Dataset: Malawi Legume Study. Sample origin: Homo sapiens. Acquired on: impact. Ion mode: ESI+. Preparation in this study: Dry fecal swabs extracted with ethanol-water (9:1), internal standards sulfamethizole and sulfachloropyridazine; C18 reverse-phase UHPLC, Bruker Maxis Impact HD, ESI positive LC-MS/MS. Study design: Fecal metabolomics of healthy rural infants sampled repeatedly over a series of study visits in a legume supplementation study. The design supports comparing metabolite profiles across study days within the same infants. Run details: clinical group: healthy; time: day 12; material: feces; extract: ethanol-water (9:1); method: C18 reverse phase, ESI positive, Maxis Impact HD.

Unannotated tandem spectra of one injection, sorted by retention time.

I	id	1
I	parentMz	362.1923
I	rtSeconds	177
362.1911:9999 | 119.0496:1333 | 164.0331:1333 | 299.0483:1333 | 318.9268:1301 | 168.9335:1206 | 254.1259:1174 | 118.9944:1079 |
320.0172:1079 | 319.1868:1016

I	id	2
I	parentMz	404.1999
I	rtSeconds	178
404.2037:9999 | 133.0851:1388 | 230.1127:976 | 264.9419:933 | 186.0864:911 | 393.7195:889 | 311.1958:803 | 401.6970:759 |
182.0625:716 | 252.1240:694

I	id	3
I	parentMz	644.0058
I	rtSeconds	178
644.0149:9999 | 328.0872:1157 | 640.9973:1060 | 169.1418:1036 | 447.4564:1012 | 602.0133:1012 | 419.0644:964 | 381.0466:892 |
520.3906:795 | 422.0791:771

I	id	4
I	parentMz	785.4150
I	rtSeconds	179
785.4130:9999 | 138.0516:450 | 598.5707:431 | 177.1164:364 | 783.4001:335 | 240.1480:316 | 366.4083:316 | 671.2773:307 |
700.9655:297 | 765.4317:297

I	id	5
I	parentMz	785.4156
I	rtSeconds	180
785.4128:9999 | 493.0839:913 | 141.0936:891 | 632.0859:824 | 168.0629:757 | 151.0070:713 | 518.0519:713 | 712.7693:690 |
466.1758:668 | 633.7557:668

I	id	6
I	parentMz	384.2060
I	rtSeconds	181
384.2031:9999 | 381.7047:947 | 205.1333:850 | 89.0572:696 | 228.0545:654 | 331.2114:557 | 260.1278:529 | 305.0962:515 |
133.0831:487 | 210.1239:460

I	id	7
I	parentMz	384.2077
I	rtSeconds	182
384.2059:9999 | 382.1213:1087 | 89.0581:1056 | 205.1236:1056 | 382.1908:1056 | 303.1974:1025 | 318.0687:931 | 376.7466:931 |
190.9183:870 | 317.0555:870

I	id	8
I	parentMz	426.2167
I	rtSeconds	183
426.2186:9999 | 87.0453:1385 | 423.7134:1180 | 111.0459:595 | 89.0575:566 | 424.1683:517 | 174.0740:381 | 133.0827:361 |
394.4558:361 | 177.1150:351

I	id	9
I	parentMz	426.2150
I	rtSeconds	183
426.2141:9999 | 89.0587:859 | 415.7219:843 | 265.9887:779 | 415.2198:652 | 129.0972:636 | 133.0878:636 | 230.1196:588 |
357.2426:588 | 269.1118:572

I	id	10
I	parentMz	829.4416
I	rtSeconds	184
829.4380:9999 | 516.1277:1034 | 686.0535:1034 | 427.4966:1006 | 375.0691:977 | 567.2048:948 | 283.0088:920 | 680.0718:920 |
590.0684:890 | 808.4595:890

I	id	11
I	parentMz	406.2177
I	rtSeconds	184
406.2204:9999 | 404.2047:1592 | 133.0845:1061 | 337.2059:878 | 295.0970:694 | 397.4466:673 | 243.1239:653 | 403.7138:633 |
403.6688:612 | 337.9340:592

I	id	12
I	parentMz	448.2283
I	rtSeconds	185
448.2299:9999 | 446.2480:1748 | 250.1447:1171 | 445.7318:992 | 267.1688:978 | 251.1469:829 | 195.0573:726 | 435.2157:726 |
137.0590:682 | 437.2346:607

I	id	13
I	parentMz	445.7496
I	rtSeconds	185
137.0608:9999 | 250.1429:8940 | 267.1715:7262 | 251.1288:4761 | 89.0602:3989 | 230.1103:3508 | 303.0470:2308 | 133.0855:1970 |
437.7361:1970 | 408.7925:1875

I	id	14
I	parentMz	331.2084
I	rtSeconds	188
331.2102:9999 | 329.1949:1377 | 149.0622:903 | 84.9594:496 | 149.0403:451 | 329.2405:395 | 239.0851:372 | 297.9529:339 |
175.8913:316 | 86.0972:293

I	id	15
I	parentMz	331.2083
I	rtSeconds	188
331.2101:9999 | 149.0597:1450 | 329.1965:1450 | 237.0946:305 | 311.1900:288 | 160.1335:280 | 150.0653:263 | 197.0417:247 |
217.0257:247 | 277.1951:247

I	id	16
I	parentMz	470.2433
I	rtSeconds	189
470.2438:9999 | 459.2510:1365 | 89.0602:1160 | 467.7331:1092 | 318.1616:1007 | 458.3361:819 | 467.2264:734 | 318.6599:699 |
274.1400:682 | 467.7042:648

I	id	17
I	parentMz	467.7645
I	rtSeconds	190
89.0595:9999 | 230.1169:7034 | 459.2515:6665 | 460.2663:5798 | 133.0874:5552 | 405.2985:5182 | 337.1638:4689 | 437.7480:4566 |
303.8887:3948 | 327.9584:3948

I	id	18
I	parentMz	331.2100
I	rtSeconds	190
331.2061:9999 | 149.0582:1869 | 329.1939:1318 | 273.0829:756 | 301.0575:512 | 187.0783:474 | 136.0347:384 | 310.0680:359 |
173.1274:333 | 213.1580:333

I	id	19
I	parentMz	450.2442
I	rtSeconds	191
450.2459:9999 | 447.7373:2167 | 133.0861:2138 | 448.2312:1972 | 144.0803:1944 | 447.2427:1666 | 177.1090:1555 | 89.0594:1389 |
359.2442:1389 | 447.7674:1306

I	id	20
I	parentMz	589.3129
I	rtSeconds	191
589.3175:9999 | 586.3065:2453 | 586.8139:2434 | 579.3271:1472 | 343.1749:1390 | 394.8301:900 | 344.1796:818 | 586.0591:818 |
517.8347:798 | 187.1199:736

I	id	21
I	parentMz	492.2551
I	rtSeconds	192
492.2534:9999 | 489.7447:1023 | 481.2562:876 | 481.7316:876 | 490.2458:861 | 437.2326:795 | 489.2353:731 | 481.2998:698 |
296.1496:682 | 300.0548:649

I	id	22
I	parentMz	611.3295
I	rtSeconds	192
611.3237:9999 | 608.8239:5087 | 608.3182:4641 | 600.8320:3606 | 600.3346:2173 | 133.0882:2025 | 89.0591:1308 | 609.8090:1185 |
277.0760:1111 | 469.0856:1086

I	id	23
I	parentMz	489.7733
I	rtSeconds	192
481.2708:9999 | 487.5542:9135 | 86.0958:8446 | 116.0674:7587 | 440.0957:5864 | 347.1931:5688 | 194.1188:5517 | 349.9801:5517 |
361.2179:5517 | 433.9431:5517

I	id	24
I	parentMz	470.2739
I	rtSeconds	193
461.2551:9999 | 118.0007:9283 | 224.0450:9283 | 248.9950:8215 | 89.0614:8036 | 188.1163:7678 | 426.0025:6604 | 132.0750:6428 |
273.9653:6249 | 431.0996:6249

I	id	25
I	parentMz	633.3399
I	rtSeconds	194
633.3393:9999 | 622.3482:3003 | 630.8359:2973 | 630.3347:2607 | 133.0872:2181 | 89.0604:1898 | 177.1114:1784 | 436.2271:1246 |
545.2479:1189 | 393.9768:1133

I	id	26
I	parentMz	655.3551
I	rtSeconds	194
655.3563:9999 | 652.3507:1700 | 652.8484:1345 | 645.3669:1103 | 644.8575:991 | 87.0443:897 | 644.3769:860 | 653.3455:841 |
393.2040:710 | 467.9376:673

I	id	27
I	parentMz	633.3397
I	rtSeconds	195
633.3399:9999 | 630.3278:2295 | 630.8373:2063 | 622.8525:1941 | 622.3441:1623 | 89.0607:1330 | 631.3458:867 | 133.0845:769 |
630.2667:659 | 631.8353:635

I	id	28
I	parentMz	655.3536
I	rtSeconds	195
655.3526:9999 | 652.3416:3960 | 133.0865:2551 | 652.8541:2082 | 244.1325:1495 | 644.3614:1407 | 289.0312:1261 | 369.0695:1261 |
437.2404:1144 | 469.7354:1114

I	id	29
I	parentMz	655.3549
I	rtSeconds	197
655.3506:9999 | 652.3483:2644 | 652.8463:2394 | 644.3645:1949 | 644.8711:1593 | 653.3598:1312 | 133.0868:956 | 393.2075:608 |
630.3389:579 | 239.1478:560

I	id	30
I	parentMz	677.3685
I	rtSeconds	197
677.3661:9999 | 674.8577:2480 | 666.3854:1948 | 674.3604:1673 | 133.0864:1555 | 303.1475:1378 | 675.3766:1279 | 177.1160:768 |
86.0983:728 | 308.1337:689

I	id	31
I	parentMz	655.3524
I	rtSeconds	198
655.3486:9999 | 652.3480:2423 | 652.8515:2108 | 133.0821:1025 | 644.8628:926 | 653.3457:926 | 644.3673:759 | 645.3652:739 |
221.1389:680 | 437.2308:630

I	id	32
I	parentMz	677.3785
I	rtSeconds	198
674.3593:9999 | 674.8663:7397 | 89.0573:7010 | 133.0850:5631 | 666.3761:5401 | 675.3596:3219 | 675.8324:3104 | 667.3759:2835 |
251.0842:2069 | 447.0903:2069

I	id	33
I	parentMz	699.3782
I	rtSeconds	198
699.3755:9999 | 696.3774:1805 | 697.4000:1579 | 688.3823:1372 | 697.3593:1319 | 644.0032:1233 | 696.8664:1024 | 676.9297:954 |
688.8448:816 | 429.8658:695

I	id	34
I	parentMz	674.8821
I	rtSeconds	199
674.8812:9999 | 89.0589:5340 | 177.1151:4282 | 666.3676:2670 | 349.1817:2390 | 133.0827:2203 | 667.8739:1956 | 666.8854:1925 |
283.1687:1614 | 265.1675:1583

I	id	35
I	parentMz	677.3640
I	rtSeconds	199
677.3661:9999 | 666.3723:2228 | 674.8558:1734 | 674.3621:1568 | 674.8963:1402 | 666.8739:1159 | 89.0592:1114 | 675.3589:1031 |
133.0822:615 | 272.1599:531

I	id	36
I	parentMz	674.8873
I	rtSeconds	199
251.0833:9999 | 666.8775:9594 | 666.3710:7958 | 667.3788:7755 | 89.0570:6833 | 177.1105:6327 | 233.0650:5815 | 663.8967:5612 |
272.1514:5304 | 362.9846:4898

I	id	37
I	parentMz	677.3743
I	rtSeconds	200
677.3655:9999 | 133.0868:2093 | 674.8600:1904 | 177.1096:1476 | 675.3558:1273 | 674.3675:1097 | 666.3896:1072 | 89.0598:958 |
674.9106:731 | 470.2686:618

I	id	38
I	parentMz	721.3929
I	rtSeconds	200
721.3931:9999 | 718.3906:4892 | 718.9203:3701 | 718.8798:3486 | 719.4073:3210 | 710.4020:1743 | 710.8930:1529 | 492.9114:1467 |
690.6749:1345 | 702.7814:1345

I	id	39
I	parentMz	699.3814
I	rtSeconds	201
699.3800:9999 | 696.9012:2108 | 688.8923:1750 | 696.3691:1588 | 688.3864:1583 | 697.3900:1501 | 133.0847:1089 | 89.0569:569 |
689.4059:569 | 87.0436:520

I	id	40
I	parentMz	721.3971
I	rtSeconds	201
721.3926:9999 | 622.0420:1118 | 718.8790:1102 | 719.3975:1054 | 133.0872:958 | 718.3824:958 | 710.8889:895 | 89.0589:799 |
718.9180:782 | 710.3959:767

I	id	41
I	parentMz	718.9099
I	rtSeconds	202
710.3906:9999 | 133.0861:6296 | 126.0567:5000 | 710.8947:4916 | 349.1770:4484 | 711.3961:3965 | 707.5044:3794 | 708.9182:3707 |
711.9064:3449 | 481.2646:3277

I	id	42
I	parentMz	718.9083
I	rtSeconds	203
89.0588:9999 | 718.9022:7997 | 133.0841:7628 | 710.9003:4697 | 710.3951:3954 | 711.8896:2512 | 277.0964:2418 | 716.4209:2372 |
622.0251:2093 | 409.1686:1999

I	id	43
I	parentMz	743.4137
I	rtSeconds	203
743.4030:9999 | 740.8969:4528 | 133.0853:2712 | 741.4418:1485 | 371.2275:1273 | 732.4220:1273 | 437.2321:1203 | 87.0553:1061 |
89.0566:1037 | 740.3703:1037

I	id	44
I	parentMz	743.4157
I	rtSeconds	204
743.4048:9999 | 740.9134:2588 | 732.4092:1283 | 732.9263:1124 | 133.0847:1071 | 741.4199:1008 | 740.4095:880 | 177.1141:795 |
89.0599:774 | 733.4155:551

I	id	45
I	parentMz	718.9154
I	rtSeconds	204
718.9069:9999 | 133.0847:8564 | 89.0572:7235 | 87.0441:3937 | 710.4019:3670 | 710.8939:3670 | 696.8668:3192 | 481.2542:3031 |
177.1114:2978 | 305.1591:2872

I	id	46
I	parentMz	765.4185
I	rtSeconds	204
765.4164:9999 | 519.1999:5170 | 762.9339:3925 | 763.3291:2898 | 763.4233:2398 | 762.4088:2212 | 754.4325:1806 | 89.0586:1433 |
344.1666:1371 | 752.3662:1277

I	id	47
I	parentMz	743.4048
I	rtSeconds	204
743.4034:9999 | 740.9084:1789 | 740.3925:1516 | 732.4156:1267 | 741.4111:1024 | 732.9086:884 | 89.0584:817 | 133.0865:621 |
177.1143:326 | 732.3418:326

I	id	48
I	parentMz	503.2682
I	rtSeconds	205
503.2676:9999 | 501.2552:7143 | 501.5931:5091 | 89.0586:1506 | 233.0674:1273 | 242.8232:1247 | 393.2127:1194 | 478.9110:1168 |
448.2437:1143 | 133.0845:1065

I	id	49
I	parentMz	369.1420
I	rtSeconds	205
369.1436:9999 | 323.0980:8769 | 280.1122:1715 | 198.0045:1294 | 285.9539:1165 | 212.9236:1133 | 287.0545:1133 | 267.3100:1100 |
130.0639:1003 | 261.1049:939

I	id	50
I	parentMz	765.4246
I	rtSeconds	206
765.4174:9999 | 762.4128:3064 | 762.9152:3039 | 519.1993:2254 | 763.4333:1520 | 754.4301:1483 | 133.0862:1372 | 763.9047:735 |
89.0616:686 | 755.9337:662

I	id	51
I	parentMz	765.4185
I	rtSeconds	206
765.4188:9999 | 762.9357:2014 | 763.4205:1432 | 754.4293:1418 | 762.4154:1291 | 754.9282:893 | 133.0837:754 | 755.4274:583 |
763.3427:570 | 393.2116:538

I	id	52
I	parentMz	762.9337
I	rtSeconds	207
762.9316:9999 | 89.0592:2531 | 754.4297:2040 | 133.0855:1769 | 754.9319:1597 | 343.1658:1254 | 569.3168:1204 | 464.2133:1179 |
751.6722:1155 | 239.1510:1105

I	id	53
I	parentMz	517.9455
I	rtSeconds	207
517.9384:9999 | 515.9370:7670 | 516.2706:6196 | 89.0605:4165 | 393.2049:2558 | 177.0452:2098 | 163.0278:1672 | 202.9605:1509 |
133.0858:1410 | 360.1809:1344

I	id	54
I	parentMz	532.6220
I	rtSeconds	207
532.6198:9999 | 530.6146:5195 | 530.9478:4472 | 89.0581:2883 | 133.0859:1941 | 207.0511:1830 | 177.1118:1682 | 525.2899:1534 |
481.2627:1516 | 261.1303:1109

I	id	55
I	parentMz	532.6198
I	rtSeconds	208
532.6177:9999 | 530.6115:3357 | 530.9376:2766 | 525.2941:2018 | 133.0865:1774 | 111.0436:1130 | 437.2340:1009 | 177.1068:956 |
233.0705:939 | 526.2849:887

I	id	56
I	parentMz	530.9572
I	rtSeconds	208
89.0590:9999 | 393.2033:3435 | 133.0833:3303 | 481.2594:2956 | 87.0423:2651 | 529.2752:2651 | 523.2750:2174 | 492.7550:1957 |
222.1245:1870 | 525.6143:1870

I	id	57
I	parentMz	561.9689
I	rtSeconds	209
561.9706:9999 | 560.3002:4338 | 559.9598:3886 | 133.0852:3408 | 545.2849:2057 | 89.0589:1999 | 177.1120:1831 | 287.1474:1295 |
437.2389:1267 | 545.6211:1267

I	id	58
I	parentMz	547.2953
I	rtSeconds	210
547.2946:9999 | 545.6228:4065 | 133.0868:3318 | 177.1122:2253 | 89.0591:2095 | 545.2914:1970 | 415.2047:679 | 207.0511:566 |
243.1201:543 | 291.1246:532

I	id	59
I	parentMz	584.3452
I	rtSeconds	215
343.1657:9999 | 133.0856:2951 | 89.0591:1670 | 344.1702:1445 | 177.1125:1019 | 464.2267:809 | 503.3047:726 | 134.0838:569 |
465.2279:554 | 87.0480:509

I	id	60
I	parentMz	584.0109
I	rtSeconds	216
343.1648:9999 | 344.1637:1749 | 133.0835:1232 | 89.0585:937 | 211.1273:756 | 177.1085:686 | 465.2212:518 | 164.0730:511 |
464.2173:497 | 331.7865:364

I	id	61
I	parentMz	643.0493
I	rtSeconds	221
251.0776:9999 | 420.2136:8627 | 89.0596:8432 | 270.8010:8236 | 602.0315:7255 | 110.0373:7060 | 542.0889:6860 | 621.3352:6860 |
583.0616:6469 | 124.0798:6274

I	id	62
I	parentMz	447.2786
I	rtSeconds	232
299.1433:9999 | 302.1342:9554 | 321.0956:9335 | 338.0591:8221 | 101.0660:8002 | 344.2297:7557 | 295.1546:7113 | 328.9597:7113 |
121.0636:6668 | 346.1975:6668

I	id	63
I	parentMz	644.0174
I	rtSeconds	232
644.0166:9999 | 602.0033:1282 | 369.2167:1156 | 301.1235:1125 | 522.1183:1125 | 602.2471:1125 | 622.2892:1125 | 159.0879:1031 |
469.2368:1031 | 590.5781:1000

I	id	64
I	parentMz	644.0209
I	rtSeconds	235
465.2526:9999 | 641.0195:8135 | 483.2287:7457 | 601.2299:7118 | 415.3293:6271 | 412.2221:5593 | 244.1024:5423 | 369.3599:5423 |
433.3282:5423 | 467.1331:5423

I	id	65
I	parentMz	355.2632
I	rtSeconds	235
355.2638:9999 | 213.1633:1099 | 145.1047:969 | 147.1177:903 | 119.0861:877 | 159.1133:812 | 201.1687:772 | 199.1434:759 |
185.1319:720 | 171.1171:707

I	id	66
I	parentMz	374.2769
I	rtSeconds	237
355.2638:9999 | 356.2672:4909 | 374.2755:2281 | 245.1503:1678 | 241.1938:1119 | 213.1634:972 | 159.1162:950 | 201.1621:876 |
189.1611:855 | 121.0995:771

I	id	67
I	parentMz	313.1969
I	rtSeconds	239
313.1992:9999 | 149.0584:4340 | 289.0580:1097 | 85.0271:1000 | 157.0694:927 | 173.1345:903 | 311.2582:805 | 176.9390:756 |
139.1118:659 | 193.0160:659

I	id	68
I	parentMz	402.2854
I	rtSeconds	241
402.2869:9999 | 377.0068:1271 | 379.0769:1108 | 264.9329:946 | 388.3065:946 | 121.1020:892 | 199.1652:892 | 292.0066:838 |
320.0987:838 | 251.9470:810

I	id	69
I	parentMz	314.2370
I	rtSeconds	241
149.0585:9999 | 314.2323:4741 | 227.9604:1592 | 214.0987:1418 | 130.0909:1142 | 191.0879:1142 | 257.0818:1142 | 263.1615:1107 |
117.0818:1072 | 295.1405:1072

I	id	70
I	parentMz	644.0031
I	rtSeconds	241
644.0088:9999 | 433.3278:1540 | 355.2718:1136 | 642.2476:909 | 335.0229:884 | 584.6285:884 | 604.2610:884 | 581.1265:859 |
304.1239:833 | 612.9190:833

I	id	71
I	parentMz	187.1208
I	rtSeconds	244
187.1186:9999 | 144.0588:1168 | 123.1159:997 | 100.9314:969 | 84.0392:741 | 109.0657:741 | 162.9665:741 | 135.9390:712 |
177.0736:684 | 84.9592:598

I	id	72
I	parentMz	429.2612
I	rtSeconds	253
429.2582:9999 | 427.2491:674 | 225.1587:384 | 115.0526:363 | 427.2083:363 | 255.1115:353 | 341.1443:353 | 426.7438:353 |
408.1349:332 | 284.1238:322

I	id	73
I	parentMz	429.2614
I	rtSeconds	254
429.2626:9999 | 427.1971:281 | 117.0713:242 | 142.9848:193 | 358.1571:193 | 378.2458:187 | 252.1470:182 | 365.0948:182 |
161.1394:176 | 217.0653:176

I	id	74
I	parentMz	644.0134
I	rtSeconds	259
644.0125:9999 | 329.1428:1459 | 481.1543:1155 | 532.9935:1033 | 375.8622:1003 | 121.1022:973 | 262.0595:973 | 390.6539:973 |
424.2112:973 | 138.1338:942

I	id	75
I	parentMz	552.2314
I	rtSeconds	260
529.2133:9999 | 413.2349:7157 | 511.2093:3474 | 530.2152:3051 | 431.2451:2800 | 414.2427:2274 | 493.1990:2210 | 395.2244:2147 |
512.2051:1578 | 449.2625:1557

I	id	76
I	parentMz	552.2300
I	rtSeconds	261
529.2113:9999 | 413.2360:3330 | 493.1952:2541 | 511.2038:2463 | 530.2174:2175 | 531.2154:1254 | 395.2355:1188 | 431.2484:1154 |
414.2348:888 | 512.1981:888

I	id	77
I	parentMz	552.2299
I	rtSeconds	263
529.2143:9999 | 413.2358:7348 | 530.2225:3820 | 511.2037:3186 | 431.2444:2347 | 395.2236:2246 | 493.1858:1712 | 512.2127:977 |
529.1453:977 | 357.2761:863

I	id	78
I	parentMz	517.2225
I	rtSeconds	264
142.9375:9999 | 517.2183:5273 | 160.9478:1092 | 144.9350:885 | 361.9504:810 | 116.0736:772 | 487.5609:772 | 315.1323:734 |
115.0777:697 | 231.0664:697

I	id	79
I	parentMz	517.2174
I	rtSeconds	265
142.9382:9999 | 517.2225:8637 | 144.9341:1174 | 515.2650:1150 | 160.9469:1009 | 443.2609:1009 | 165.0949:892 | 515.3603:868 |
193.1245:845 | 501.2400:798

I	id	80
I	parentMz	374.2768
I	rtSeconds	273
355.2631:9999 | 356.2667:2634 | 239.1800:973 | 374.2775:953 | 145.1010:750 | 245.1535:705 | 254.2031:651 | 337.2526:582 |
159.1164:579 | 213.1638:520

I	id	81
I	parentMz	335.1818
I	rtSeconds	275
335.1805:9999 | 273.0326:4394 | 109.0987:3845 | 278.1038:3735 | 154.9644:3186 | 305.1310:3076 | 246.1550:2966 | 326.8784:2856 |
226.9066:2636 | 315.0294:2636

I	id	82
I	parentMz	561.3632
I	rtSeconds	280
561.3622:9999 | 367.3422:2130 | 231.0929:1357 | 205.0446:1142 | 187.1458:1080 | 546.3156:1080 | 497.1356:987 | 541.3058:987 |
383.3333:957 | 406.0428:957

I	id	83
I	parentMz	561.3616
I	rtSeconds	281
561.3586:9999 | 366.0967:1578 | 331.1637:1514 | 517.2038:1349 | 454.3181:1250 | 326.1006:1217 | 411.9901:1184 | 311.3055:1020 |
420.9665:987 | 87.9763:954

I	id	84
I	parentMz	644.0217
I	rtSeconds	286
462.8011:9999 | 547.0309:8477 | 226.0368:7390 | 398.8857:7169 | 641.8796:7169 | 465.2422:6955 | 641.2979:6740 | 642.0182:6740 |
499.4491:6519 | 595.1679:6304

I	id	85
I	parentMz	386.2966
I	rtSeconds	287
386.2939:9999 | 85.0276:1907 | 135.1146:1605 | 123.1172:1505 | 95.0877:1438 | 367.3378:1271 | 81.0699:1204 | 325.1831:1171 |
183.1689:1137 | 384.2613:1137

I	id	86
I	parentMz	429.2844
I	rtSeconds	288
429.2838:9999 | 395.0035:1487 | 299.0008:1385 | 215.1827:1351 | 409.0482:1216 | 232.1477:1182 | 382.9871:1149 | 117.0023:1115 |
408.1330:1081 | 412.1308:1081

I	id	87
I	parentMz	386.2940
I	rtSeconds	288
386.2897:9999 | 95.0864:1804 | 145.0501:1393 | 183.1741:1234 | 255.2087:1234 | 241.0710:1044 | 367.3322:949 | 302.1240:918 |
214.8554:854 | 381.2248:854

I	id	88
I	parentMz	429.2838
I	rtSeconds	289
429.2806:9999 | 241.1730:1600 | 413.3149:1520 | 220.0283:1493 | 368.3586:1040 | 360.1893:987 | 325.2345:853 | 407.2042:853 |
391.1117:800 | 81.0687:773

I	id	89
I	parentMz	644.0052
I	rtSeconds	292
644.0094:9999 | 353.3717:1146 | 593.0512:907 | 411.2131:835 | 517.2012:763 | 559.0155:763 | 589.1417:763 | 609.5562:763 |
354.9238:740 | 226.9795:692

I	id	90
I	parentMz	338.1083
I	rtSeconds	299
338.1080:9999 | 207.9069:3100 | 318.6641:2026 | 325.0449:1899 | 152.0580:1772 | 323.9549:1645 | 79.0525:1582 | 141.0192:1519 |
197.0661:1456 | 335.9777:1393

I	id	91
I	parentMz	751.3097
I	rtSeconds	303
437.1924:9999 | 438.1947:4511 | 439.2009:1578 | 632.5309:1153 | 711.9531:1128 | 569.9189:1003 | 590.4341:827 | 341.0745:802 |
707.0698:777 | 589.6771:727

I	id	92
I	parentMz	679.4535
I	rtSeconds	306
679.4623:9999 | 353.2693:1931 | 395.4227:1412 | 250.9748:1124 | 262.1541:1124 | 237.1810:1066 | 292.1991:1066 | 255.1109:951 |
336.2659:951 | 464.1190:922

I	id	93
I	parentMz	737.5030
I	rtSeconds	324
737.5018:9999 | 734.5659:355 | 676.0184:231 | 556.1671:202 | 369.7263:177 | 218.9232:172 | 489.5317:167 | 721.0646:162 |
160.9982:158 | 659.6193:158

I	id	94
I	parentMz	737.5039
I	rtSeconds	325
737.5018:9999 | 184.0762:245 | 184.0466:211 | 734.5105:196 | 377.9484:186 | 735.2391:167 | 386.6570:157 | 691.6370:152 |
337.1830:147 | 620.3643:142

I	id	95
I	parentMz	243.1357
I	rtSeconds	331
243.1345:9999 | 79.0538:810 | 85.0658:782 | 230.9224:754 | 175.0036:698 | 110.0562:670 | 218.0373:670 | 239.1320:670 |
103.0743:643 | 171.1139:643

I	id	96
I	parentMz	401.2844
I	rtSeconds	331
401.2862:9999 | 366.9956:1001 | 306.2872:818 | 384.3208:751 | 131.9766:651 | 399.3019:584 | 170.0139:568 | 378.9944:568 |
279.2296:484 | 377.0079:484

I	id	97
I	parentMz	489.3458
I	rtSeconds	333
489.3414:9999 | 437.1914:2595 | 419.1782:2124 | 442.1818:1210 | 443.1949:1210 | 333.0785:1091 | 483.9241:1062 | 419.1303:1033 |
277.0146:944 | 331.2158:914

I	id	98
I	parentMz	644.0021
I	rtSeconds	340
616.3098:9999 | 317.0656:8888 | 329.2007:7334 | 235.1131:6887 | 134.0614:6666 | 277.2239:6666 | 464.2796:6666 | 606.3768:6445 |
377.1786:6223 | 227.0281:5998

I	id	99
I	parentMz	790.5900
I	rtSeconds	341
790.5917:9999 | 117.0896:9071 | 184.0695:4433 | 338.0981:3918 | 209.0514:3195 | 751.0141:3195 | 447.2957:3093 | 738.0168:3093 |
393.0787:2990 | 131.0720:2783

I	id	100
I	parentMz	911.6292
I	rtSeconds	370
911.6221:9999 | 229.1374:695 | 797.6451:575 | 470.7773:555 | 569.0090:555 | 781.7335:536 | 458.9868:516 | 574.6564:516 |
801.9183:516 | 908.6692:516

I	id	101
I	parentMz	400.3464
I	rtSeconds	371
85.0278:9999 | 390.4626:3009 | 358.9936:2764 | 257.0555:2684 | 208.1070:2602 | 318.1661:2602 | 308.8438:2359 | 129.0893:2277 |
394.1862:2277 | 339.2174:2114

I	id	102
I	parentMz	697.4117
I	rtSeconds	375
697.4178:9999 | 553.5040:980 | 612.3211:927 | 611.3116:838 | 477.2333:767 | 694.5224:713 | 459.2417:660 | 639.4153:660 |
87.0428:588 | 604.0167:570

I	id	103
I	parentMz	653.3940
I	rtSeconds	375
653.3894:9999 | 337.1062:1561 | 650.4459:1561 | 611.2425:1534 | 595.3836:1233 | 607.4608:986 | 170.0998:959 | 318.6705:959 |
452.6693:876 | 509.5194:876

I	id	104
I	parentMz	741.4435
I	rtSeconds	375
741.4327:9999 | 738.5087:1661 | 739.4269:1433 | 337.2896:1302 | 183.0040:1238 | 683.4312:1205 | 294.9399:1075 | 392.9833:1075 |
618.2976:1009 | 309.0625:977

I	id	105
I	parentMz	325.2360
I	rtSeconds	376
325.2391:9999 | 250.9940:1363 | 285.2809:1330 | 309.1869:1071 | 323.1480:1039 | 287.1855:1006 | 95.0844:974 | 205.1103:909 |
306.1303:909 | 237.1222:844

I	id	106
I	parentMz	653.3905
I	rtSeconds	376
653.3853:9999 | 337.0974:1839 | 463.5013:828 | 595.3833:804 | 250.9062:782 | 263.0250:735 | 445.7084:735 | 507.8958:735 |
650.4426:735 | 620.6100:713

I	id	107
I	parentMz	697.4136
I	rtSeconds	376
697.4136:9999 | 552.5364:815 | 367.8942:795 | 553.5350:756 | 180.0330:636 | 164.0044:616 | 159.0920:596 | 301.1534:576 |
324.2186:576 | 367.1335:576

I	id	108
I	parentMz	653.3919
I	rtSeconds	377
653.3885:9999 | 337.1107:1378 | 632.7533:1028 | 611.2615:888 | 650.4550:864 | 595.3879:818 | 369.0091:771 | 554.8936:724 |
104.1104:701 | 534.2842:701

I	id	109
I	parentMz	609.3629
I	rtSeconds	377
609.3604:9999 | 606.4111:1190 | 319.1678:846 | 524.9794:767 | 232.0572:741 | 360.7060:741 | 607.3607:741 | 361.1594:714 |
406.0407:714 | 242.1399:688

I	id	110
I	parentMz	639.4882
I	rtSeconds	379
639.4876:9999 | 339.2206:9198 | 357.2319:8656 | 375.2424:5244 | 358.2310:2428 | 321.2105:1953 | 340.2242:1731 | 377.2506:812 |
359.2368:638 | 337.1035:561

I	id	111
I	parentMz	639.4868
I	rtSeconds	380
639.4896:9999 | 357.2320:8163 | 339.2213:6342 | 375.2430:3496 | 340.2226:2607 | 321.2084:1363 | 358.2301:1348 | 321.1771:770 |
376.2450:756 | 377.2345:652

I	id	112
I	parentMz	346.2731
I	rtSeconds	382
346.2680:9999 | 293.2122:1903 | 344.0739:1015 | 239.0375:964 | 220.9804:939 | 90.9774:837 | 276.9311:837 | 293.2391:787 |
83.0878:762 | 299.3148:685

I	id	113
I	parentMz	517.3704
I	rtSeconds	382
517.3715:9999 | 104.1081:1501 | 184.0726:989 | 459.2755:848 | 328.9338:618 | 345.2379:618 | 236.1053:583 | 515.0588:565 |
460.2532:548 | 115.0769:530

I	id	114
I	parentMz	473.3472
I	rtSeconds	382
473.3428:9999 | 117.0930:1595 | 471.3300:1144 | 251.0882:984 | 339.2368:851 | 305.0271:771 | 397.2332:771 | 331.7469:745 |
164.1125:691 | 211.2123:691

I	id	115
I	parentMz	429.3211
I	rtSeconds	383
429.3180:9999 | 427.3576:2064 | 398.4746:662 | 427.3097:662 | 228.9726:641 | 263.1375:641 | 119.0844:601 | 204.0092:601 |
399.4831:601 | 405.4748:601

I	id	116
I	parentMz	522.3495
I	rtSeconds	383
522.3548:9999 | 184.0740:5556 | 104.1065:5009 | 124.9987:1411 | 341.3127:1217 | 372.6906:759 | 258.1278:600 | 506.2444:564 |
105.1127:547 | 264.2630:547

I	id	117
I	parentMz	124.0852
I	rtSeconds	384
124.0847:9999 | 124.0415:1559 | 123.0890:935

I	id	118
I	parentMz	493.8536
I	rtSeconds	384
184.0734:9999 | 104.1069:4023 | 313.2827:1516 | 479.3134:1254 | 165.0922:1078 | 209.1028:1050 | 178.0589:991 | 262.1202:933 |
78.9092:904 | 132.9889:904
